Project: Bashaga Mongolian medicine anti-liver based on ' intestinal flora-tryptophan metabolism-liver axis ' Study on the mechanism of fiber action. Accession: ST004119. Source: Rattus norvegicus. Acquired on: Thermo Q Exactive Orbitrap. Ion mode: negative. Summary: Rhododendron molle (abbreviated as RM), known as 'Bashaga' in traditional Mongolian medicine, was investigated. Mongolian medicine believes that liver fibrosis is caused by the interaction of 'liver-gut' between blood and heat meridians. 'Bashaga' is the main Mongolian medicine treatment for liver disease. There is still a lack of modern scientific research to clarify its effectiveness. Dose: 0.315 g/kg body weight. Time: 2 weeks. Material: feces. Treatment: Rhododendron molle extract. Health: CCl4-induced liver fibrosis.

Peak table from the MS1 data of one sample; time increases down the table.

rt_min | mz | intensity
6.20 | 185.8646 | 2.1e5
6.20 | 671.3482 | 1.8e5
6.20 | 515.3380 | 1.1e5
6.20 | 627.3305 | 1.0e5
6.20 | 545.3135 | 9.1e4
6.20 | 406.2673 | 7.5e4
6.20 | 207.1381 | 7.3e4
6.20 | 259.1911 | 6.8e4
6.20 | 403.2151 | 6.3e4
6.24 | 505.3530 | 5.7e5
6.24 | 558.3036 | 5.6e5
6.24 | 164.8349 | 4.5e5
6.24 | 371.1531 | 3.0e5
6.24 | 544.1767 | 2.9e5
6.24 | 841.6173 | 2.8e5
6.24 | 571.1951 | 2.8e5
6.24 | 883.5012 | 2.2e5
6.24 | 836.4884 | 2.0e5
6.24 | 481.1804 | 1.9e5
6.24 | 863.6017 | 1.9e5
6.24 | 391.4941 | 1.7e5
6.24 | 351.1844 | 1.7e5
6.24 | 475.2470 | 1.5e5
6.24 | 153.8987 | 1.4e5
6.24 | 391.2133 | 1.1e5
6.24 | 489.2145 | 1.0e5
6.24 | 598.1909 | 1.0e5
6.24 | 401.1994 | 1.0e5
6.24 | 853.6167 | 9.2e4
6.24 | 119.9456 | 3.7e4
6.28 | 552.1263 | 5.0e5
6.28 | 865.6176 | 4.4e5
6.28 | 541.3153 | 3.8e5
6.28 | 516.1494 | 3.7e5
6.28 | 508.1995 | 3.2e5
6.28 | 497.2937 | 3.1e5
6.28 | 201.8011 | 2.5e5
6.28 | 551.2675 | 2.4e5
6.28 | 521.2415 | 2.2e5
6.28 | 539.2156 | 2.1e5
6.28 | 559.1966 | 2.0e5
6.28 | 556.1203 | 1.7e5
6.28 | 423.1873 | 1.7e5
6.28 | 900.4902 | 1.6e5
6.28 | 544.2499 | 1.5e5
6.28 | 873.5454 | 1.4e5
6.28 | 532.2129 | 1.4e5
6.28 | 287.2225 | 1.3e5
6.28 | 573.1963 | 1.2e5
6.28 | 467.3009 | 1.2e5
6.28 | 626.2176 | 9.4e4
6.28 | 554.3331 | 9.0e4
6.28 | 243.1961 | 8.6e4
6.28 | 653.2371 | 8.6e4
6.28 | 637.1396 | 8.4e4
6.28 | 148.9689 | 3.9e4
6.31 | 417.2280 | 4.8e5
6.31 | 483.2774 | 2.4e5
6.31 | 480.2233 | 2.3e5
6.31 | 464.2757 | 2.2e5
6.31 | 215.8799 | 1.1e5
6.31 | 193.8146 | 1.1e5
6.31 | 211.1331 | 1.0e5
6.31 | 365.2324 | 1.0e5
6.31 | 451.2153 | 7.8e4
6.31 | 253.1442 | 7.4e4
6.31 | 126.8796 | 6.9e4
6.31 | 622.1911 | 6.8e4
6.31 | 499.2722 | 5.8e4
6.31 | 146.0235 | 5.5e4
6.31 | 536.3666 | 5.2e4
6.31 | 539.2678 | 4.9e4
6.35 | 531.2990 | 2.3e5
6.35 | 431.3162 | 1.6e5
6.35 | 295.1910 | 1.1e5
6.35 | 391.1616 | 8.2e4
6.35 | 425.2904 | 8.1e4
6.35 | 357.2283 | 7.6e4
6.35 | 637.4308 | 7.3e4
6.35 | 341.2331 | 5.8e4
6.38 | 377.2693 | 5.7e5
6.38 | 461.3270 | 5.7e5
6.38 | 488.3332 | 3.2e5
6.38 | 508.3354 | 2.2e5
6.38 | 471.3439 | 1.8e5
6.38 | 455.3157 | 1.5e5
6.38 | 191.9453 | 1.2e5
6.38 | 486.2940 | 7.3e4
6.38 | 351.2172 | 6.6e4
6.38 | 543.3341 | 5.0e4
6.38 | 381.2643 | 4.2e4
6.38 | 421.2953 | 3.9e4
6.38 | 470.3223 | 3.6e4
6.42 | 407.3274 | 3.2e5
6.42 | 437.2401 | 2.3e5
6.42 | 188.8937 | 2.0e5
6.42 | 333.2068 | 1.6e5
6.42 | 586.3143 | 1.5e5
6.42 | 401.2693 | 1.4e5
6.42 | 457.2574 | 1.1e5
6.42 | 507.2782 | 9.7e4
6.42 | 609.3656 | 9.5e4
6.42 | 343.2850 | 9.3e4
6.42 | 517.2963 | 8.1e4
6.42 | 522.3513 | 8.0e4
6.42 | 626.3327 | 7.2e4
6.42 | 529.3162 | 5.9e4
6.42 | 368.2804 | 5.7e4
6.46 | 551.3039 | 2.0e5
6.46 | 659.3177 | 1.9e5
6.46 | 389.2007 | 1.0e5
6.46 | 618.3040 | 8.8e4
6.46 | 435.3112 | 7.1e4
6.46 | 552.2714 | 6.5e4
6.46 | 158.9774 | 5.2e4
6.46 | 127.0136 | 3.2e4
6.46 | 519.2959 | 3.2e4
6.49 | 469.2956 | 3.7e5
6.49 | 549.3439 | 2.3e5
6.49 | 563.1452 | 1.6e5
6.49 | 265.2171 | 1.4e5
6.49 | 562.3155 | 5.4e4
6.49 | 506.3197 | 5.3e4
6.49 | 443.3009 | 3.4e4
6.49 | 490.3616 | 3.3e4
6.53 | 453.2314 | 2.3e5
6.53 | 388.3066 | 2.1e5
6.53 | 283.1913 | 1.2e5
6.53 | 363.2176 | 1.2e5
6.53 | 417.3008 | 1.2e5
6.53 | 527.2682 | 9.7e4
6.53 | 537.3791 | 9.1e4
6.53 | 543.2633 | 6.1e4
6.53 | 510.3509 | 3.4e4
6.56 | 496.3018 | 2.3e5
6.56 | 387.2539 | 2.3e5
6.56 | 154.0624 | 1.5e5
6.56 | 433.2591 | 1.3e5
6.56 | 361.2413 | 1.3e5
6.56 | 531.3318 | 1.1e5
6.56 | 249.1128 | 1.1e5
6.56 | 223.1697 | 7.7e4
6.56 | 207.9304 | 6.6e4
6.56 | 614.9746 | 6.5e4
6.56 | 308.8635 | 6.4e4
6.56 | 167.1431 | 6.1e4
6.56 | 395.2099 | 5.4e4
6.56 | 469.3154 | 5.1e4
6.56 | 125.8718 | 4.8e4
6.56 | 244.8963 | 4.7e4
6.60 | 499.3083 | 4.2e5
6.60 | 504.3690 | 2.0e5
6.60 | 527.3029 | 1.4e5
6.60 | 508.2914 | 1.3e5
6.60 | 242.8995 | 1.1e5
6.60 | 417.2645 | 9.9e4
6.60 | 146.9222 | 7.9e4
6.60 | 455.2804 | 7.0e4
6.60 | 332.1737 | 4.8e4
6.60 | 127.8689 | 3.7e4
6.64 | 503.3377 | 5.8e5
6.64 | 538.3534 | 2.0e5
6.64 | 331.1914 | 1.7e5
6.64 | 233.1541 | 1.2e5
6.64 | 285.2070 | 5.4e4
6.64 | 419.2439 | 4.8e4
6.64 | 533.3479 | 4.7e4
6.64 | 325.2015 | 3.1e4
6.67 | 433.3318 | 4.5e5
6.67 | 539.2995 | 3.4e5
6.67 | 617.2413 | 3.0e5
6.67 | 194.0814 | 2.1e5
6.67 | 621.3999 | 2.0e5
6.67 | 295.1548 | 1.3e5
6.67 | 518.3197 | 8.3e4
6.67 | 359.2803 | 7.3e4
6.67 | 634.2312 | 6.0e4
6.67 | 601.2677 | 5.3e4
6.67 | 269.1215 | 4.1e4
6.71 | 455.3164 | 5.3e5
6.71 | 215.1645 | 1.7e5
6.71 | 467.3138 | 1.3e5
6.71 | 480.3409 | 9.1e4
6.71 | 405.2310 | 8.5e4
6.71 | 421.3072 | 7.7e4
6.71 | 635.4149 | 4.4e4
6.75 | 316.0823 | 3.1e5
6.75 | 475.3431 | 2.9e5
6.75 | 403.2486 | 2.6e5
6.75 | 212.8839 | 2.2e5
6.75 | 345.2102 | 2.2e5
6.75 | 249.1492 | 2.1e5
6.75 | 639.4469 | 1.5e5
6.75 | 350.2368 | 1.1e5
6.75 | 523.2737 | 8.2e4
6.75 | 191.1068 | 8.1e4
6.75 | 419.2800 | 7.9e4
6.75 | 621.3063 | 6.8e4
6.75 | 451.3060 | 6.6e4
6.75 | 144.9421 | 6.3e4
